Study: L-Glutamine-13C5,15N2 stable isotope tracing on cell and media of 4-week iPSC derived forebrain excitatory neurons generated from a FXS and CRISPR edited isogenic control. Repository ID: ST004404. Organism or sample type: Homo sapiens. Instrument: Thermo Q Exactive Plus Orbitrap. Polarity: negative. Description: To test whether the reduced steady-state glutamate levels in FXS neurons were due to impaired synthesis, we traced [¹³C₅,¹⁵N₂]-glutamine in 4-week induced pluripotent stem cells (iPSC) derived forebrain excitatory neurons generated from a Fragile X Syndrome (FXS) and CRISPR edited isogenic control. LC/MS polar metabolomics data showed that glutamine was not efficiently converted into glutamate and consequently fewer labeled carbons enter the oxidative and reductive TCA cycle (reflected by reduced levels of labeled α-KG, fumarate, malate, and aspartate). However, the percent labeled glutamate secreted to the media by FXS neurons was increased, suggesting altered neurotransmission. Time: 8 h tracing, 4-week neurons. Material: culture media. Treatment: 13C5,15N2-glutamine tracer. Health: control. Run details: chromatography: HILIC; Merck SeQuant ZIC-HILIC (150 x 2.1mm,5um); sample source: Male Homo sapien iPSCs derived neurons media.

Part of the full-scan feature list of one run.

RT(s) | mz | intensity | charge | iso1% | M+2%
919 | 178.081 | 1.8e5 | - | - | -
919 | 224.068 | 1.5e5 | - | - | -
919 | 281.080 | 1.3e5 | - | - | -
920 | 127.014 | 3.6e5 | - | - | -
920 | 163.069 | 2.6e5 | - | - | -
920 | 124.059 | 2.1e5 | - | - | -
920 | 173.065 | 1.8e5 | - | - | -
920 | 166.025 | 1.8e5 | - | - | -
920 | 175.098 | 1.3e5 | - | - | -
921 | 93.044 | 4.4e5 | - | - | -
921 | 112.003 | 3.5e5 | - | - | -
921 | 138.019 | 1.7e5 | - | - | -
921 | 145.059 | 1.6e5 | - | - | -
923 | 147.038 | 1.8e5 | - | - | -
923 | 136.039 | 1.8e5 | - | - | -
923 | 296.090 | 1.3e5 | - | - | -
923 | 406.903 | 1.2e5 | - | - | -
923 | 268.121 | 1.1e5 | - | - | -
923 | 267.064 | 1.0e5 | - | - | -
924 | 121.029 | 4.6e5 | - | - | -
924 | 116.034 | 3.1e5 | - | - | -
924 | 180.957 | 1.3e5 | - | - | -
924 | 110.071 | 1.3e5 | - | - | -
924 | 250.948 | 1.2e5 | - | - | -
924 | 251.079 | 1.1e5 | - | - | -
924 | 335.138 | 1.1e5 | - | - | -
924 | 299.090 | 1.0e5 | - | - | -
924 | 314.886 | 1.0e5 | - | - | -
924 | 280.105 | 9.6e4 | - | - | -
924 | 285.075 | 9.5e4 | - | - | -
926 | 194.093 | 2.0e5 | - | - | -
927 | 580.259 | 8.1e4 | - | - | -
930 | 218.068 | 7.6e5 | - | - | -
930 | 229.084 | 7.2e5 | - | - | -
930 | 230.104 | 7.0e5 | - | - | -
930 | 170.046 | 6.9e5 | - | - | -
930 | 148.062 | 6.8e5 | - | - | -
930 | 212.057 | 6.3e5 | - | - | -
930 | 213.078 | 5.8e5 | - | - | -
930 | 207.088 | 5.7e5 | - | - | -
